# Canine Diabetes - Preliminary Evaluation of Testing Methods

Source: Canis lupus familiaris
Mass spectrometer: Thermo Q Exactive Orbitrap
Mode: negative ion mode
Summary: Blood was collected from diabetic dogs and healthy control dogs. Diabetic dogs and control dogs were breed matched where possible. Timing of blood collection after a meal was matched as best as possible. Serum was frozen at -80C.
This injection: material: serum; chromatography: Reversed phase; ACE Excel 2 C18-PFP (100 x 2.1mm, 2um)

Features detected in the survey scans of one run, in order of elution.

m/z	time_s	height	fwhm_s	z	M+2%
309.1707	655	9.1e4	3	-	-
397.2205	657	3.4e5	4	1	-
557.3287	657	1.7e5	7	1	-
365.2098	657	1.4e5	4	-	-
166.0873	657	1.2e5	4	-	-
215.0326	657	5.4e4	63	-	-
459.1917	657	5.1e4	4	-	-
341.1424	658	5.0e4	6	1	-
238.9315	658	4.3e4	31	-	-
121.9441	658	4.1e4	31	-	-
203.1289	658	3.9e4	3	-	-
191.9311	658	3.0e4	83	-	-
229.1443	659	2.4e5	4	-	-
129.9758	660	1.7e5	32	-	-
155.0714	660	1.3e5	4	-	-
395.1822	660	6.7e4	3	-	-
624.3128	660	5.3e4	7	-	-
546.2966	660	4.3e4	7	-	-
241.1445	661	1.7e5	3	-	-
152.0355	663	2.9e4	6	-	-
397.2205	664	3.8e5	3	1	-
449.2756	664	3.4e5	5	1	6
365.2098	664	1.8e5	3	-	-
119.9470	664	1.3e5	32	-	-
439.2467	664	1.1e5	5	1	34
197.9631	664	8.3e4	31	-	-
98.0245	664	7.1e4	149	-	-
367.2063	664	5.9e4	3	-	-
465.2079	664	5.5e4	3	-	-
459.1919	664	5.1e4	3	-	-
387.1920	664	5.0e4	3	-	-
94.9247	664	3.8e4	34	-	-
403.2697	665	5.8e4	4	-	-
173.1182	665	4.4e4	12	-	-
179.0712	667	1.4e5	4	-	-
180.0794	667	9.1e4	5	-	-
213.1495	667	4.8e4	4	-	-
251.1288	667	4.6e4	4	-	-
181.0875	667	3.7e4	4	-	-
241.1445	668	1.7e5	4	-	-
258.9156	668	7.9e4	85	-	-
307.1299	668	2.9e5	3	1	-
190.0510	668	1.2e5	3	-	-
197.0216	668	5.0e4	30	-	-
239.0596	669	2.1e5	4	-	-
92.0250	669	1.9e5	182	-	-
275.0368	669	2.9e4	4	-	-
240.0597	669	2.9e4	4	-	-
232.9855	670	5.0e4	4	-	-
243.1600	670	4.5e4	4	-	-
91.0297	670	4.0e4	25	-	-
326.9031	670	3.0e4	82	-	-
288.1452	671	2.4e5	3	-	-
214.0722	671	1.3e5	4	-	-
188.9331	671	4.5e4	185	-	-
211.1340	672	4.9e4	4	-	-
237.0744	673	1.1e5	4	-	-
125.0972	673	8.6e4	4	-	-
185.1182	673	7.8e4	11	-	-
299.1862	673	3.3e4	4	-	-
243.1022	674	3.2e4	3	-	-
327.0879	674	3.3e4	7	-	-
393.1670	675	4.9e4	3	-	-
90.9332	676	3.8e4	30	-	-
227.1288	677	2.3e5	4	-	-
290.1973	677	1.3e5	16	-	-
199.0975	677	6.0e4	5	-	-
251.1287	677	4.8e4	3	-	-
280.1685	677	4.3e4	16	-	-
288.1452	678	2.1e5	3	-	-
214.0721	678	1.6e5	3	-	-
171.0665	678	1.1e5	4	-	-
356.1328	678	3.7e4	3	-	-
187.1339	679	1.7e5	3	-	-
582.3406	679	4.8e4	6	1	-
272.1866	679	3.9e4	14	-	-
237.1131	679	3.8e4	3	-	-
253.1445	679	3.5e4	4	-	-
188.9515	680	8.0e4	5	-	-
136.8946	680	5.5e4	32	-	-
229.1444	680	3.0e4	4	-	-
316.9477	681	5.3e4	32	-	-
146.9660	682	1.3e5	33	-	-
152.0354	682	4.8e4	5	-	-
243.1599	682	3.8e4	4	-	-
300.1006	685	4.5e5	4	-	-
400.0987	685	3.7e5	4	-	-
221.0821	685	2.4e5	3	-	-
349.1019	685	1.9e5	4	-	-
224.0617	685	1.7e5	160	2	-
302.0979	685	1.4e5	3	-	-
410.0542	685	1.1e5	3	-	-
462.0698	685	1.0e5	3	-	-
366.0502	685	7.3e4	3	-	-
468.0858	685	4.8e4	3	-	-
390.0694	685	4.6e4	3	-	-
144.9919	685	3.9e4	101	-	-
384.0541	685	3.7e4	3	-	-
91.0547	686	3.4e5	4	-	-
315.1809	686	1.7e5	3	-	-
310.1294	686	1.6e5	3	-	-
360.1113	686	1.2e5	3	-	-
389.9962	686	1.1e5	3	-	-
348.1667	686	6.4e4	3	-	-
98.9955	686	4.8e4	3	-	-
361.0939	687	4.6e5	3	1	-
339.1115	687	3.6e5	3	1	36
433.0930	687	3.6e5	3	-	-
142.0660	687	3.1e5	3	1	-
186.0562	687	2.9e5	3	-	-
439.1097	687	2.9e5	3	-	-
349.1401	687	2.3e5	3	-	-
399.1225	687	1.5e5	3	-	-
449.0653	687	1.0e5	3	-	-
93.0074	687	9.4e4	157	-	-
501.0802	687	8.2e4	2	-	-
130.0656	687	6.8e4	3	-	-
128.8778	687	3.1e4	5	-	-
92.0066	688	2.0e5	138	-	-
155.1078	688	6.3e4	3	-	-
90.9800	688	3.0e4	52	-	-
248.9802	690	2.6e5	3	-	-
294.9855	690	1.2e5	3	-	-
243.1599	691	2.9e5	3	1	-
113.9889	691	1.6e5	489	-	-
387.2864	691	1.1e5	3	1	-
265.1424	691	3.7e4	3	-	-
183.1024	691	2.8e4	4	-	-
331.2491	693	7.0e4	3	-	-
513.2450	693	6.9e4	3	-	-
270.2073	693	4.7e4	3	-	-
503.2168	693	4.5e4	3	-	-
310.9309	694	7.7e4	68	-	-
201.1496	694	6.8e4	5	-	-
238.9316	695	4.5e4	86	-	-
84.9902	695	3.0e4	100	-	-
320.8865	695	3.0e4	45	-	-
255.1601	696	1.6e5	4	1	-
232.9146	696	5.3e4	62	-	-
378.9182	696	3.5e4	60	-	-
179.0710	696	3.1e4	8	-	-
180.1029	698	3.5e5	4	-	-
397.2205	699	2.7e5	4	1	-
365.2098	699	1.0e5	4	1	34
251.0924	699	5.9e4	3	-	-
207.1026	699	5.6e4	3	-	-
465.2080	699	4.4e4	4	-	-
387.1918	699	3.8e4	4	1	-
459.1912	699	3.5e4	4	-	-
253.1444	699	1.2e5	4	-	-
148.0516	699	5.5e4	19	-	-
91.0296	699	3.9e4	117	-	-
90.9806	699	3.0e4	23	-	-
88.9877	700	1.3e5	7	-	-
584.3567	701	1.8e5	5	1	7
170.9442	703	6.7e4	90	-	-
255.1602	704	3.6e4	3	-	-
223.0613	704	3.4e4	3	-	-
445.2960	705	2.3e5	4	1	-
311.1864	707	1.8e5	4	1	-
193.0868	707	7.7e4	4	-	-
99.0085	707	2.8e4	103	-	-
104.9537	707	1.8e5	100	-	-
269.1758	707	7.3e4	4	-	-
316.9477	707	6.0e4	91	-	-
588.3308	707	3.1e4	15	1	-
325.2017	708	9.8e4	4	-	-
248.9603	709	1.7e5	100	-	-
187.1339	709	9.7e4	12	1	-
376.2258	710	1.2e5	4	-	-
207.1389	711	1.3e5	5	1	-
287.2226	711	3.9e4	4	-	-
241.1445	711	3.7e4	12	-	-
201.9912	712	1.4e5	5	-	-
257.1758	712	5.2e4	4	-	-
331.2491	713	1.1e5	4	-	-
197.0217	713	6.5e4	62	-	-
203.9881	713	4.4e4	5	-	-
91.0262	713	3.0e4	59	-	-
307.1548	714	9.9e4	3	-	-
239.1652	715	1.3e5	4	-	-
117.0194	716	5.7e4	4	-	-
257.1758	717	1.9e5	5	1	-
314.1609	717	1.5e5	4	-	-
240.0876	717	8.7e4	4	-	-
197.0818	717	5.3e4	4	-	-
199.1339	717	5.2e4	6	-	-
93.0075	718	8.2e4	18	-	-
90.9812	719	3.2e4	11	-	-
144.9431	720	2.9e4	75	-	-
309.1707	721	3.7e5	4	1	-
201.1496	721	4.9e4	4	-	-
183.1025	721	4.0e4	4	-	-
214.0873	723	1.7e5	3	-	-
166.0510	723	3.5e4	5	-	-
279.1600	724	6.9e4	3	-	-
265.1446	724	4.0e4	3	-	-
119.9470	725	1.4e5	65	-	-
500.2782	725	1.3e5	5	1	-
236.1416	725	6.6e4	4	-	-
211.1340	725	3.1e4	6	-	-
177.0919	726	7.9e4	3	-	-
94.9804	726	3.6e4	101	-	-
361.1631	727	3.6e5	3	1	-
236.1056	727	1.3e5	3	-	-
329.1524	727	1.2e5	3	-	-
221.1543	727	1.1e5	3	-	-
273.2071	727	7.4e4	3	-	-
395.2437	727	7.1e4	3	-	-
90.9332	727	6.5e4	41	-	-
220.1460	727	5.4e4	3	-	-
295.1556	727	4.3e4	3	-	-
207.9311	727	3.9e4	107	-	-
331.1495	727	3.6e4	3	-	-
215.0327	729	6.6e4	63	-	-
169.1234	730	5.4e4	4	-	-
239.1652	730	1.2e5	4	-	-
377.1580	730	7.5e4	4	-	-
207.1389	731	2.5e5	4	1	-
476.2784	731	4.1e4	5	-	-
197.9631	732	9.9e4	63	-	-
243.1963	732	6.7e4	4	-	-
136.8947	733	9.3e4	76	-	-
90.9332	733	6.8e4	8	-	-
307.1914	733	5.8e4	3	-	-
307.1547	733	5.3e4	5	-	-
113.0173	734	2.8e4	66	-	-
82.9536	736	5.4e4	100	-	-
215.1651	736	3.3e4	5	-	-
287.2226	737	6.9e4	3	-	-
343.2125	739	6.1e4	3	-	-
435.2962	740	2.7e5	4	1	-
425.2678	740	8.3e4	4	-	-
92.9278	741	5.8e4	92	-	-
307.1550	741	3.9e4	3	-	-
90.9801	741	3.1e4	30	-	-
114.9898	742	6.5e4	165	-	-
146.9660	743	1.7e5	63	-	-
512.2991	743	1.0e5	4	-	-
140.9861	744	1.7e5	418	-	-
239.1288	744	7.8e4	4	-	-
287.2228	744	5.6e4	4	-	-
121.9441	744	4.9e4	64	-	-
378.2412	745	2.8e5	4	-	-
309.1707	745	2.1e5	6	1	-
277.1806	745	8.0e4	5	1	-
498.2627	749	1.3e5	3	-	-
271.1913	749	7.7e4	3	-	-
309.1707	751	3.5e5	3	1	-
315.2539	751	6.6e4	3	-	-
228.1029	751	5.5e4	3	-	-
377.1581	751	3.3e4	3	-	-
785.4736	752	2.1e5	3	-	-
437.2404	752	1.3e5	4	1	-
488.2379	752	8.2e4	5	1	-
283.1914	752	4.4e4	5	-	-
536.2988	752	2.9e4	4	-	-
580.2866	753	5.3e4	3	-	-
654.3022	753	4.4e4	3	-	-
576.2860	753	3.4e4	3	-	-
191.1077	754	4.5e5	3	1	-
500.2784	754	1.2e5	5	1	-
307.1161	756	9.8e4	4	-	-
195.1391	756	5.2e4	4	-	-
498.2626	757	1.8e5	4	-	-
255.1964	757	3.8e4	4	-	-
538.3147	759	1.9e5	7	1	-
300.0669	759	6.2e4	5	-	-
290.0382	759	4.2e4	5	-	-
398.9364	759	3.6e4	7	-	-
271.0641	759	3.3e4	5	-	-
129.9758	760	2.4e5	34	-	-
286.0511	760	5.9e4	3	-	-
215.1650	760	5.1e4	4	-	-
265.1476	760	4.9e4	10	-	-
257.0487	760	4.0e4	3	-	-
654.3024	760	1.4e5	3	1	10
576.2861	760	7.1e4	4	-	-
412.9662	762	4.6e5	8	1	-
368.9762	762	2.2e5	9	1	-
316.2573	762	7.4e4	3	-	-
346.9744	762	4.3e4	8	-	-
562.3147	763	2.2e5	7	1	-
556.3255	763	9.9e4	4	-	-
450.2624	763	6.0e4	3	-	-
328.9036	763	5.5e4	82	-	-
239.1288	764	1.1e5	4	-	-
500.2782	765	4.1e4	3	-	-
393.1008	765	1.2e5	3	-	-
329.1521	765	9.6e4	3	-	-
429.1509	765	7.2e4	3	-	-
93.0074	766	8.1e4	122	-	-
383.2418	766	6.1e4	3	-	-
184.8962	766	3.9e4	82	-	-
313.0783	767	3.4e5	4	1	15
619.2887	767	6.3e4	6	1	-
396.0005	767	5.1e4	4	-	-
213.8799	767	3.3e4	26	-	-
606.3021	768	1.0e5	7	1	-
528.2857	768	7.3e4	6	1	34
347.1837	769	1.9e5	3	-	-
145.9316	769	3.2e4	68	-	-
285.2070	770	1.0e5	4	-	-
155.8657	772	5.8e4	38	-	-
476.2781	773	3.2e5	4	1	-
526.3156	773	9.1e4	4	-	-
249.1494	773	7.2e4	3	-	-
544.2678	773	6.2e4	5	1	-
214.0509	773	3.7e4	3	-	-
509.1238	773	2.9e4	17	1	-
568.2653	774	8.4e4	3	-	-
229.1808	774	3.9e4	4	-	-
524.2780	775	4.6e5	3	1	-
90.9332	775	9.0e4	46	-	-
174.8870	775	6.3e4	31	-	-
249.1130	776	1.3e5	3	-	-
263.1650	776	1.1e5	4	-	-
194.9057	776	9.5e4	33	-	-
262.9113	776	4.7e4	84	-	-
383.2413	777	2.8e5	3	-	-
285.2070	777	1.4e5	3	-	-
351.2307	777	8.7e4	4	-	-
238.0773	778	3.2e4	121	-	-
632.3181	778	3.2e5	4	1	-
554.3019	778	2.1e5	3	1	36
636.2608	778	1.6e5	3	1	-
120.9077	778	4.6e4	65	-	-
700.3060	778	4.1e4	4	-	-
712.2615	778	3.5e4	3	-	-
622.2900	778	3.4e4	4	-	-
119.9075	779	4.1e5	64	-	-
656.3183	779	3.8e5	3	1	-
295.1550	779	2.9e5	3	-	-
578.3021	779	2.5e5	3	1	37
660.2614	779	1.6e5	3	1	-
121.9046	779	1.3e5	37	-	-
309.2069	779	5.8e4	3	-	-
646.2900	779	4.6e4	3	-	-
724.3066	779	4.2e4	3	-	-
736.2605	779	3.1e4	3	-	-
165.8944	780	1.8e5	72	-	-
153.8685	780	9.2e4	36	-	-
243.1963	780	3.1e4	4	-	-
161.9028	780	3.0e4	38	-	-
160.9354	782	2.9e5	28	-	-
544.2658	782	9.9e4	3	-	-
118.9237	782	7.6e4	43	-	-
161.9354	782	4.4e4	23	-	-
568.2654	783	1.8e5	3	-	-
146.9659	783	1.0e5	5	-	-
600.2031	783	8.3e4	3	-	-
159.9391	783	6.6e4	26	-	-
116.8942	783	4.5e4	28	-	-
594.3034	783	3.2e4	3	-	-
90.9800	783	2.8e4	41	-	-
185.9160	784	2.9e4	7	-	-
255.1601	784	6.7e4	3	-	-
333.2072	784	5.9e4	3	-	-
246.8862	784	4.6e4	37	-	-
211.1703	784	4.0e4	3	-	-
256.8462	784	3.5e4	7	-	-
299.9189	784	3.5e4	57	-	-
313.2381	785	7.4e4	4	-	-
164.8972	785	6.7e4	64	-	-
298.1560	785	5.5e4	25	-	-
174.9259	786	1.1e5	16	-	-
680.3183	786	5.9e4	3	-	-
736.2608	786	4.6e4	5	1	41
552.3328	786	4.5e4	5	-	-
602.3017	786	4.4e4	3	-	-
724.3064	786	4.0e4	6	1	-
171.9470	786	4.0e4	34	-	-
646.2893	786	3.9e4	5	1	-
656.3181	787	4.4e5	5	1	10
578.3019	787	3.4e5	5	1	34
660.2612	787	2.7e5	5	1	16
179.0561	787	2.4e5	278	-	-
528.3028	787	1.6e5	3	1	-
196.0250	787	8.7e4	7	1	-
130.9361	787	7.7e4	14	-	-
101.9410	787	7.7e4	26	-	-
147.9469	787	4.4e4	6	-	-
157.0117	787	3.8e4	8	-	-
127.9420	787	3.4e4	8	-	-
175.9243	787	3.1e4	7	-	-
526.2929	788	4.3e5	3	1	-
636.2608	788	4.0e5	5	1	13
504.3041	788	1.7e5	4	1	-
361.1632	788	8.7e4	3	-	-
712.2615	788	7.2e4	5	1	49
700.3055	788	5.9e4	7	1	-
171.9317	788	5.8e4	14	-	-
85.9460	788	5.0e4	7	-	-
422.1030	788	4.6e4	3	-	-
393.1012	788	4.4e4	3	-	-
694.2882	788	3.0e4	5	-	-
622.2889	788	5.5e4	6	1	28
704.2489	788	3.2e4	8	1	-
297.1527	789	2.8e5	26	-	-
279.1964	789	2.3e5	3	-	-
